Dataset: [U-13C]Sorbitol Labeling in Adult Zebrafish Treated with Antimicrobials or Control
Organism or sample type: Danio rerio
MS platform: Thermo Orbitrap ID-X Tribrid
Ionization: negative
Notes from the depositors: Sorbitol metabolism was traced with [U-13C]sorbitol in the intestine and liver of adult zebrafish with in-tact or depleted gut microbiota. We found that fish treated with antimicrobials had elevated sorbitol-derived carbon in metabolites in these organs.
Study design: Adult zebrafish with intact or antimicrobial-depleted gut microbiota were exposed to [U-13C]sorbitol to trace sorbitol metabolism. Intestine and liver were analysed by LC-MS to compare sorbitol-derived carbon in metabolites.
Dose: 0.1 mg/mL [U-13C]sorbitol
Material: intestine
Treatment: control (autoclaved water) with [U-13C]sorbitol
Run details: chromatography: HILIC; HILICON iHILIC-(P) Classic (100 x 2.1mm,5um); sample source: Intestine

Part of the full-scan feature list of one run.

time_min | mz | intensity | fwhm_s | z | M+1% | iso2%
10.48 | 155.002 | 1.3e5 | 39 | 1 | 1 | 3
10.48 | 162.982 | 3.7e4 | 44 | - | - | -
10.48 | 167.997 | 2.2e4 | 7 | - | - | -
10.48 | 202.079 | 7.7e3 | 30 | - | - | -
10.48 | 201.025 | 6.4e3 | 32 | - | - | -
10.49 | 94.981 | 4.8e4 | 25 | - | - | -
10.49 | 255.233 | 2.4e4 | 41 | - | - | -
10.49 | 147.946 | 8.0e3 | 51 | - | - | -
10.49 | 141.013 | 6.1e3 | 2 | - | - | -
10.50 | 123.902 | 1.1e5 | 4 | - | - | -
10.50 | 141.013 | 8.0e3 | 3 | - | - | -
10.51 | 103.040 | 3.1e4 | 32 | 1 | 2 | -
10.51 | 116.934 | 8.7e3 | 30 | - | - | -
10.51 | 75.009 | 8.4e3 | 20 | - | - | -
10.51 | 248.973 | 6.3e3 | 49 | - | - | -
10.51 | 127.015 | 5.4e3 | 39 | - | - | -
10.52 | 89.024 | 1.4e5 | 2 | - | - | -
10.52 | 182.989 | 1.0e5 | 42 | - | - | -
10.52 | 68.996 | 4.2e4 | 14 | - | - | -
10.53 | 174.957 | 1.3e5 | 4 | 1 | 1 | -
10.53 | 73.029 | 3.4e4 | 10 | - | - | -
10.54 | 89.024 | 1.5e5 | 2 | - | - | -
10.54 | 114.936 | 2.9e4 | 33 | - | - | -
10.54 | 116.072 | 1.7e4 | 33 | 1 | 6 | -
10.54 | 88.004 | 4.5e3 | 21 | - | - | -
10.55 | 174.957 | 1.3e5 | 15 | 1 | 0 | -
10.55 | 146.966 | 7.9e4 | 11 | - | - | -
10.55 | 130.087 | 3.5e4 | 43 | - | - | -
10.55 | 99.006 | 2.1e4 | 16 | - | - | -
10.55 | 232.130 | 1.2e4 | 10 | 1 | 13 | -
10.55 | 129.056 | 6.4e3 | 25 | - | - | -
10.55 | 121.029 | 5.7e3 | 44 | - | - | -
10.56 | 251.078 | 8.2e3 | 8 | - | - | -
10.56 | 223.019 | 6.1e3 | 19 | - | - | -
10.56 | 332.110 | 4.6e3 | 9 | - | - | -
10.57 | 89.025 | 1.5e5 | 8 | - | - | -
10.57 | 123.902 | 1.2e5 | 32 | - | - | -
10.57 | 127.897 | 8.4e3 | 33 | - | - | -
10.58 | 83.025 | 1.7e4 | 32 | - | - | -
10.58 | 156.946 | 7.8e3 | 31 | - | - | -
10.59 | 78.959 | 8.0e4 | 2 | - | - | -
10.59 | 269.089 | 1.3e4 | 8 | 1 | 11 | -
10.59 | 82.041 | 4.7e3 | 30 | - | - | -
10.60 | 290.099 | 1.5e4 | 7 | 1 | 9 | -
10.61 | 173.010 | 8.1e3 | 5 | - | - | -
10.61 | 145.014 | 4.5e3 | 7 | - | - | -
10.62 | 96.970 | 1.4e4 | 13 | - | - | -
10.63 | 78.959 | 1.5e5 | 4 | - | - | -
10.63 | 132.868 | 7.4e3 | 46 | - | - | -
10.65 | 125.900 | 3.1e4 | 2 | - | - | -
10.66 | 234.002 | 1.9e4 | 7 | 1 | 4 | -
10.66 | 96.970 | 1.7e4 | 4 | - | - | -
10.66 | 199.969 | 9.1e3 | 8 | - | - | -
10.68 | 125.900 | 3.6e4 | 3 | - | - | -
10.68 | 174.016 | 2.4e4 | 8 | - | - | -
10.69 | 89.025 | 1.2e5 | 2 | - | - | -
10.69 | 343.021 | 6.9e4 | 6 | - | - | -
10.69 | 111.009 | 5.4e3 | 11 | - | - | -
10.70 | 301.024 | 5.2e4 | 6 | 1 | 6 | 3
10.70 | 253.010 | 3.1e4 | 10 | - | - | -
10.70 | 365.002 | 8.9e3 | 9 | - | - | -
10.70 | 112.053 | 4.2e3 | 4 | - | - | -
10.71 | 89.025 | 1.2e5 | 2 | - | - | -
10.71 | 73.030 | 5.4e4 | 4 | - | - | -
10.71 | 193.035 | 2.0e4 | 26 | - | - | -
10.72 | 205.035 | 1.2e4 | 8 | 1 | 10 | -
10.73 | 89.025 | 1.2e5 | 2 | - | - | -
10.73 | 173.010 | 3.7e4 | 7 | - | - | -
10.73 | 96.970 | 1.6e4 | 4 | - | - | -
10.73 | 495.043 | 5.3e3 | 7 | 1 | 15 | -
10.75 | 125.900 | 3.6e4 | 7 | - | - | -
10.75 | 173.011 | 1.2e4 | 8 | - | - | -
10.76 | 188.056 | 5.1e3 | 8 | - | - | -
10.80 | 155.002 | 1.1e5 | 17 | - | - | -
10.80 | 216.135 | 8.1e3 | 10 | - | - | -
10.80 | 361.066 | 5.8e3 | 6 | - | - | -
10.81 | 78.959 | 6.5e4 | 4 | - | - | -
10.81 | 211.035 | 7.5e3 | 4 | - | - | -
10.81 | 253.050 | 7.1e3 | 6 | - | - | -
10.82 | 89.025 | 1.2e5 | 9 | - | - | -
10.82 | 99.007 | 8.2e3 | 14 | 1 | 9 | -
10.82 | 75.009 | 7.4e3 | 3 | - | - | -
10.82 | 300.049 | 3.1e4 | 8 | 1 | 9 | 3
10.82 | 146.966 | 1.4e4 | 12 | - | - | -
10.82 | 173.424 | 4.6e3 | 5 | - | - | -
10.82 | 88.041 | 4.5e3 | 4 | - | - | -
10.82 | 74.025 | 4.2e3 | 3 | - | - | -
10.83 | 211.034 | 1.7e4 | 6 | - | - | -
10.83 | 154.015 | 1.6e4 | 6 | - | - | -
10.83 | 127.051 | 1.2e4 | 6 | - | - | -
10.83 | 124.017 | 9.4e3 | 8 | - | - | -
10.83 | 547.122 | 9.4e3 | 9 | - | - | -
10.83 | 117.023 | 6.9e3 | 6 | - | - | -
10.84 | 190.055 | 5.5e3 | 8 | - | - | -
10.87 | 99.009 | 3.6e4 | 9 | - | - | -
10.87 | 172.046 | 6.5e3 | 4 | - | - | -
10.89 | 174.957 | 1.2e5 | 4 | 1 | 1 | -
10.90 | 125.900 | 3.4e4 | 6 | - | - | -
10.90 | 330.071 | 4.4e3 | 5 | - | - | -
10.92 | 242.080 | 4.2e3 | 10 | - | - | -
